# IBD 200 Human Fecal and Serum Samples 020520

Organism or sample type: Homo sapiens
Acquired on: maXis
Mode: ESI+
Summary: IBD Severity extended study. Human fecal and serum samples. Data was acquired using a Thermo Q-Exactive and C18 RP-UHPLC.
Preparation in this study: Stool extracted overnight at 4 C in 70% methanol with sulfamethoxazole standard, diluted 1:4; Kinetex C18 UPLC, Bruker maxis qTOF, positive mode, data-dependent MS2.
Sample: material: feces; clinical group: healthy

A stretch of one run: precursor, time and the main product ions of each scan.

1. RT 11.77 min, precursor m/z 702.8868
90.979 6
123.039 3
137.056 3
158.963 19
163.074 4
193.080 3
200.953 6
205.081 3
211.097 3
226.951 100
227.956 7
235.130 3
237.110 6
293.140 5
294.937 7
311.152 5
362.927 17
430.916 12

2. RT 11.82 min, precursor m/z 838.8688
103.012 8
123.040 15
158.963 9
211.100 7
216.922 7
226.952 100
279.119 7
294.936 20
307.183 7
352.899 7
362.925 84
369.187 6
430.914 50
472.900 6
498.896 15
566.892 6
582.883 6
586.551 6

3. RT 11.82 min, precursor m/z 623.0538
123.042 7
158.964 10
200.951 23
216.923 33
218.922 7
226.952 100
283.112 8
294.935 9
295.151 13
323.142 9
352.899 28
420.886 17
477.980 9
485.235 7
540.021 10
553.283 9
621.293 10
621.360 8

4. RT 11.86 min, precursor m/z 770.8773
90.976 13
158.964 23
175.033 10
181.083 6
216.919 10
218.917 6
226.951 100
237.111 8
251.127 6
294.938 15
295.153 6
298.975 12
309.127 6
362.924 51
363.937 6
430.914 33
451.014 6
767.684 6

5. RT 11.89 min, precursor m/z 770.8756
123.041 9
158.963 12
162.996 4
200.953 10
226.951 100
235.128 3
253.105 4
255.120 3
294.937 4
295.153 6
311.144 3
319.148 4
336.926 3
353.148 4
362.925 23
430.917 15
713.528 4
767.694 5

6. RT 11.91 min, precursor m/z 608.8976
121.059 5
123.042 14
147.002 5
158.967 9
193.080 6
200.952 100
205.084 4
215.029 3
216.918 3
226.950 8
237.108 7
263.125 5
309.134 3
336.927 14
407.203 5
605.426 8
606.419 4
607.326 5

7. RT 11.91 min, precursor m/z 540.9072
64.978 10
90.978 8
123.042 14
134.999 7
158.961 12
181.083 21
195.102 6
197.074 9
200.951 100
223.090 7
237.113 12
284.298 9
289.137 7
293.138 8
295.153 12
307.144 7
311.297 7
539.276 8

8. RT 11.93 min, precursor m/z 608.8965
64.977 8
90.975 6
123.043 11
151.070 3
158.962 12
164.080 4
193.084 7
195.098 6
197.075 6
200.952 100
201.957 5
209.120 4
226.949 12
279.154 5
307.153 4
323.150 4
336.926 13
411.261 4

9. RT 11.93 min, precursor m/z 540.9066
123.041 9
137.058 5
179.068 8
181.086 5
195.102 5
197.074 5
200.953 100
226.953 11
235.130 6
237.111 8
253.137 5
281.143 5
293.135 7
295.149 8
336.929 28
351.173 5
538.302 5
539.281 14

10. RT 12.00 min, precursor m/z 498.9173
83.060 3
90.976 16
123.041 7
137.058 4
158.964 39
165.051 4
177.088 3
179.102 3
211.095 4
226.951 100
235.130 3
237.111 9
251.128 4
252.874 3
253.104 5
362.926 5
497.243 8
497.275 6

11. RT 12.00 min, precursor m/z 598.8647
123.041 16
158.962 9
181.082 8
200.951 75
216.925 11
226.951 100
237.107 9
251.124 10
253.104 8
258.908 8
323.153 12
326.895 16
328.896 15
336.928 15
355.135 8
394.887 9
404.907 11
597.321 26

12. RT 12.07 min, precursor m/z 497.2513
83.061 9
90.976 81
123.041 18
137.057 6
158.964 100
159.964 7
165.050 6
177.091 5
179.067 7
181.084 6
191.029 6
193.083 12
226.952 40
235.091 5
237.107 18
295.120 7
295.155 6
335.182 13

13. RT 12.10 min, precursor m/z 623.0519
80.948 12
90.976 16
123.041 16
158.964 24
193.081 9
200.951 14
216.923 24
218.916 9
226.949 66
265.101 9
267.115 9
352.898 10
413.984 20
455.983 12
475.996 14
477.993 23
540.008 100
558.019 12

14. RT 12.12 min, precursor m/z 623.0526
90.975 23
158.963 26
200.952 18
216.922 42
225.109 12
226.953 87
307.158 14
393.969 26
413.978 17
415.971 12
455.982 16
475.987 35
477.991 43
540.006 100
540.976 13
541.010 16
558.017 60
620.416 18

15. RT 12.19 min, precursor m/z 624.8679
90.978 5
123.041 3
158.964 3
193.082 2
200.952 2
216.921 11
226.950 15
251.124 3
352.897 2
475.992 5
477.992 6
540.004 11
541.009 3
558.011 6
622.028 100
623.031 18

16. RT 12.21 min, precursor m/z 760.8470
90.977 9
123.041 9
158.961 21
181.086 7
195.101 7
200.952 9
216.925 42
218.920 12
226.950 100
251.124 13
336.926 11
351.173 7
352.897 32
354.892 14
362.928 11
407.195 7
420.895 7
422.880 13

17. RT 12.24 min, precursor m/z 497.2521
90.976 83
121.062 9
123.042 12
137.059 7
158.964 100
163.073 8
179.065 8
181.083 7
197.076 11
209.080 8
226.950 74
227.952 9
237.109 16
251.125 11
267.117 10
277.138 7
295.153 7
318.788 8

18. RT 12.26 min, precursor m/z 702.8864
90.977 5
123.041 3
158.965 13
164.080 3
200.950 7
216.922 4
218.913 4
226.952 100
227.953 3
235.100 3
294.941 3
298.976 3
336.923 4
362.923 18
430.913 9
470.251 3
498.904 3
699.639 6

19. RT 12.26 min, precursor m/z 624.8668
90.977 2
123.042 4
158.962 5
195.064 2
200.952 3
211.090 2
216.923 7
218.920 2
226.950 10
237.110 2
295.150 2
455.992 2
477.991 5
540.004 10
558.013 3
622.029 100
623.037 14

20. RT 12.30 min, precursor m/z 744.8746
64.979 9
123.040 8
158.965 12
200.952 100
207.099 8
216.922 16
218.921 12
226.951 47
237.109 9
251.092 7
253.103 12
336.930 30
404.912 18
407.213 7
472.895 8
741.683 10
742.661 8
743.359 12

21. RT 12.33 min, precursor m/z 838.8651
123.041 9
163.073 8
192.915 7
197.082 6
200.952 17
226.951 100
227.951 6
253.103 8
294.940 9
362.927 78
363.934 11
368.883 7
402.965 6
430.914 47
431.916 7
498.897 10
566.902 17
634.892 6

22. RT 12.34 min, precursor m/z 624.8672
90.976 3
158.963 6
200.952 5
216.921 7
218.925 3
226.951 12
455.986 2
475.994 2
477.991 4
540.008 8
558.022 4
622.031 100
623.033 18

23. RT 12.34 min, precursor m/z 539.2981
64.977 9
123.041 15
193.082 7
200.952 100
201.957 8
209.076 7
226.954 11
237.109 13
251.127 10
253.102 7
256.266 13
277.141 8
283.265 8
309.173 11
311.292 18
336.926 7
351.180 10
537.254 12

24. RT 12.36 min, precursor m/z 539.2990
64.978 18
121.061 7
123.040 21
158.965 10
179.067 9
181.081 7
191.103 7
200.950 100
209.074 11
237.110 23
253.109 7
256.264 11
295.151 11
307.150 7
311.297 16
337.156 7
365.194 7
537.249 11

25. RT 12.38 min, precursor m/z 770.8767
123.041 11
153.051 5
158.963 17
195.097 4
226.952 100
235.093 4
251.126 5
265.102 5
279.152 4
294.936 6
298.969 5
336.924 4
362.926 56
404.907 5
413.181 5
430.912 17
498.896 4
767.737 6

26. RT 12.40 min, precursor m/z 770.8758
90.975 7
123.041 6
137.059 7
158.963 9
191.063 4
193.082 6
200.950 10
209.079 4
216.924 8
226.950 100
237.110 11
266.932 5
291.159 5
353.156 5
362.926 39
430.915 24
767.732 7
768.755 5

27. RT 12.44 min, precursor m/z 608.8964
64.978 7
123.041 7
158.965 13
179.064 5
181.082 5
193.084 4
195.104 4
197.078 8
200.952 100
201.953 5
211.093 5
226.951 8
249.110 6
251.120 7
293.140 6
295.151 9
321.165 5
336.928 12

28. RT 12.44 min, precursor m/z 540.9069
64.977 22
83.062 6
123.041 17
158.962 11
165.047 6
200.951 100
231.061 5
237.111 10
256.263 16
267.124 6
275.126 5
278.151 5
295.149 5
311.155 9
311.291 7
408.215 7
539.276 6
539.315 6

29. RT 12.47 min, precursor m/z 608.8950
90.978 3
123.040 10
125.021 4
137.058 3
158.967 3
179.099 3
181.085 4
195.099 6
200.952 100
202.957 4
205.043 4
223.090 3
226.959 6
237.107 7
320.142 3
323.138 3
336.928 10
391.199 4

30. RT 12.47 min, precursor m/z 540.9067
64.977 13
123.042 15
137.058 7
158.964 7
162.998 6
165.049 6
179.073 6
179.096 5
193.082 9
200.952 100
201.953 7
209.074 6
227.128 6
252.130 7
256.267 14
295.152 7
311.289 9
538.265 15
